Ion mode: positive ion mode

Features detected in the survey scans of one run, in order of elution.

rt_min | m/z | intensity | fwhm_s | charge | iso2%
3.44 | 110.017 | 1.1e1 | 12 | - | -
3.45 | 112.012 | 1.5e1 | 7 | - | -
3.47 | 147.047 | 1.8e1 | 2 | - | -
3.47 | 111.984 | 1.3e1 | 5 | - | -
3.47 | 159.966 | 1.0e1 | 7 | - | -
3.48 | 115.965 | 1.4e1 | 5 | - | -
3.49 | 112.018 | 1.3e1 | 7 | - | -
3.49 | 143.959 | 9.7e0 | 3 | - | -
3.50 | 473.271 | 1.3e1 | 3 | - | -
3.51 | 128.952 | 5.4e1 | 14 | - | -
3.53 | 114.974 | 1.5e1 | 8 | - | -
3.53 | 156.973 | 1.1e1 | 4 | - | -
3.55 | 163.097 | 2.6e1 | 5 | - | -
3.55 | 233.979 | 2.1e1 | 3 | - | -
3.55 | 111.982 | 1.8e1 | 6 | - | -
3.56 | 130.967 | 6.4e1 | 10 | - | -
3.56 | 117.092 | 4.3e1 | 3 | - | -
3.56 | 342.172 | 2.0e1 | 3 | - | -
3.60 | 613.131 | 6.2e1 | 3 | - | -
3.60 | 694.070 | 2.4e1 | 5 | - | -
3.60 | 1161.315 | 2.0e1 | 3 | 1 | -
3.63 | 186.958 | 3.8e1 | 16 | - | -
3.63 | 130.163 | 1.3e1 | 5 | - | -
3.64 | 436.176 | 5.5e1 | 10 | - | -
3.65 | 171.992 | 1.5e1 | 2 | - | -
3.65 | 115.962 | 1.3e1 | 6 | - | -
3.65 | 457.108 | 1.1e1 | 4 | - | -
3.66 | 186.955 | 3.1e1 | 6 | - | -
3.67 | 727.193 | 2.4e1 | 3 | - | -
3.69 | 147.040 | 2.2e1 | 2 | - | -
3.70 | 158.001 | 1.2e1 | 4 | - | -
3.71 | 401.154 | 4.8e1 | 4 | - | -
3.71 | 114.972 | 1.3e1 | 9 | - | -
3.71 | 157.995 | 1.0e1 | 5 | - | -
3.72 | 437.189 | 2.2e1 | 3 | - | -
3.73 | 156.966 | 1.2e1 | 3 | - | -
3.75 | 112.012 | 1.1e1 | 6 | - | -
3.75 | 169.986 | 1.0e1 | 5 | - | -
3.75 | 112.961 | 1.4e1 | 6 | - | -
3.76 | 420.249 | 1.5e1 | 3 | - | -
3.77 | 406.167 | 4.9e1 | 3 | - | -
3.78 | 743.201 | 1.4e1 | 4 | - | -
3.80 | 1215.214 | 5.9e1 | 2 | 1 | -
3.80 | 634.066 | 5.7e1 | 4 | - | -
3.80 | 597.152 | 4.3e1 | 7 | - | -
3.80 | 681.074 | 3.7e1 | 5 | 1 | -
3.80 | 1184.246 | 1.6e1 | 4 | - | -
3.81 | 608.105 | 6.4e1 | 2 | - | -
3.81 | 597.139 | 5.5e1 | 6 | - | -
3.81 | 680.061 | 5.4e1 | 3 | - | -
3.81 | 407.171 | 1.9e1 | 5 | - | -
3.81 | 159.962 | 1.4e1 | 3 | - | -
3.81 | 607.101 | 1.1e1 | 4 | - | -
3.82 | 338.543 | 3.1e1 | 4 | - | -
3.83 | 177.049 | 1.1e1 | 5 | - | -
3.84 | 727.212 | 3.8e1 | 2 | - | -
3.86 | 408.176 | 4.6e1 | 4 | - | -
3.86 | 145.930 | 1.3e1 | 5 | - | -
3.86 | 406.163 | 6.7e1 | 9 | - | -
3.86 | 130.968 | 5.5e1 | 7 | - | -
3.86 | 111.979 | 1.9e1 | 6 | - | -
3.88 | 441.118 | 1.1e1 | 3 | - | -
3.89 | 568.156 | 5.7e1 | 3 | - | -
3.89 | 341.137 | 2.5e1 | 4 | - | -
3.89 | 1183.235 | 1.9e1 | 3 | - | -
3.92 | 723.083 | 4.3e1 | 3 | - | -
3.92 | 449.105 | 6.1e1 | 3 | - | -
3.92 | 667.068 | 2.0e1 | 4 | - | -
3.93 | 633.144 | 5.1e1 | 4 | - | -
3.94 | 515.143 | 5.6e1 | 2 | - | -
3.95 | 215.124 | 1.1e1 | 5 | - | -
3.96 | 186.959 | 3.3e1 | 20 | - | -
3.97 | 114.972 | 1.9e1 | 4 | - | -
3.97 | 141.963 | 3.5e1 | 7 | - | -
3.97 | 640.266 | 2.1e1 | 4 | - | -
4.00 | 115.965 | 1.6e1 | 9 | - | -
4.01 | 595.160 | 7.0e1 | 3 | 1 | -
4.01 | 337.057 | 3.3e1 | 3 | - | -
4.02 | 130.966 | 6.1e1 | 23 | - | -
4.02 | 169.979 | 1.1e1 | 3 | - | -
4.03 | 158.001 | 1.3e1 | 4 | - | -
4.03 | 110.019 | 1.0e1 | 8 | - | -
4.04 | 112.015 | 1.4e1 | 5 | - | -
4.05 | 618.562 | 2.0e1 | 2 | - | -
4.06 | 1151.270 | 6.3e1 | 3 | - | -
4.06 | 584.115 | 2.5e1 | 3 | - | -
4.06 | 666.074 | 1.9e1 | 4 | - | -
4.07 | 592.105 | 5.9e1 | 6 | 2 | -
4.07 | 619.063 | 5.6e1 | 3 | 1 | -
4.08 | 434.018 | 5.5e1 | 3 | - | -
4.08 | 727.209 | 5.4e1 | 2 | - | -
4.09 | 730.051 | 6.6e1 | 2 | - | -
4.10 | 612.151 | 1.7e1 | 3 | - | -
4.10 | 115.962 | 9.1e0 | 4 | - | -
4.11 | 611.157 | 5.7e1 | 4 | - | -
4.11 | 111.984 | 1.3e1 | 5 | - | -
4.12 | 448.098 | 4.2e1 | 4 | - | -
4.14 | 151.040 | 3.8e1 | 3 | - | -
4.15 | 588.127 | 2.7e1 | 3 | - | -
4.15 | 659.100 | 1.5e1 | 3 | - | -
